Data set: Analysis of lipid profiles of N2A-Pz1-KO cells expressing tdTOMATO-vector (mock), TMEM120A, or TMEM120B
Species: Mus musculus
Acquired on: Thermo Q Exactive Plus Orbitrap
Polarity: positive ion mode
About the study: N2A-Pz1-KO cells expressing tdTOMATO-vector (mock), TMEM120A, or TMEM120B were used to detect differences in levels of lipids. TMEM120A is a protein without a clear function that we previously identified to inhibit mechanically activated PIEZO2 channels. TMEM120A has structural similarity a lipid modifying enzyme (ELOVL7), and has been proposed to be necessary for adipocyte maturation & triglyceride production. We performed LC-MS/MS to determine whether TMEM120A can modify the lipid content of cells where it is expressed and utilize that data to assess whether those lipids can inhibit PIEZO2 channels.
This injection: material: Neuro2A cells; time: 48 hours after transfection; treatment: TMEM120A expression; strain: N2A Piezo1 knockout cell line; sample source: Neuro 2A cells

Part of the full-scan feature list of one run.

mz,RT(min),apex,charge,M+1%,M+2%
894.8832,17.34,1.1e6,-,-,-
836.8051,17.38,2.0e7,1,59,18
841.7601,17.38,2.0e6,1,55,17
563.5389,17.38,1.4e6,1,42,-
862.8205,17.43,9.3e6,1,62,20
920.8987,17.43,1.4e6,1,67,-
906.8825,17.43,1.4e6,-,-,-
448.3263,17.44,9.8e5,-,-,-
867.7757,17.44,9.8e5,1,53,18
681.6350,17.48,1.4e6,1,25,-
369.3511,17.50,1.3e8,1,30,4
675.6765,17.50,3.0e7,1,49,12
674.6704,17.51,2.0e6,-,-,-
888.8362,17.52,1.5e6,-,-,-
668.6329,17.54,1.2e7,1,50,12
880.8311,17.54,5.3e6,1,62,21
680.6316,17.54,2.9e6,-,-,-
703.7077,17.54,1.0e6,1,56,-
889.8396,17.55,9.5e5,-,-,-
906.8467,17.57,6.6e6,1,65,22
673.5881,17.57,1.1e6,1,56,-
933.8657,17.63,2.5e6,1,34,-
932.8623,17.66,3.9e6,-,-,-
958.8780,17.72,9.0e5,1,74,-
838.8211,17.75,1.3e7,1,61,18
843.7761,17.75,1.6e6,-,-,-
922.9145,17.76,9.2e5,1,71,22
908.8987,17.77,1.0e6,1,67,23
844.7795,17.78,9.1e5,1,32,8
864.8366,17.82,1.7e7,1,62,21
565.5546,17.82,1.9e6,-,-,-
934.9143,17.82,1.1e6,1,68,-
869.7914,17.85,2.0e6,1,61,19
890.8520,17.88,6.1e6,1,63,24
916.8677,17.98,9.8e5,-,-,-
908.8627,17.99,2.3e6,1,66,21
696.6642,18.02,9.4e5,1,57,-
934.8784,18.04,3.4e6,1,66,22
960.8940,18.07,2.1e6,1,69,25
871.8076,18.24,1.3e6,1,63,21
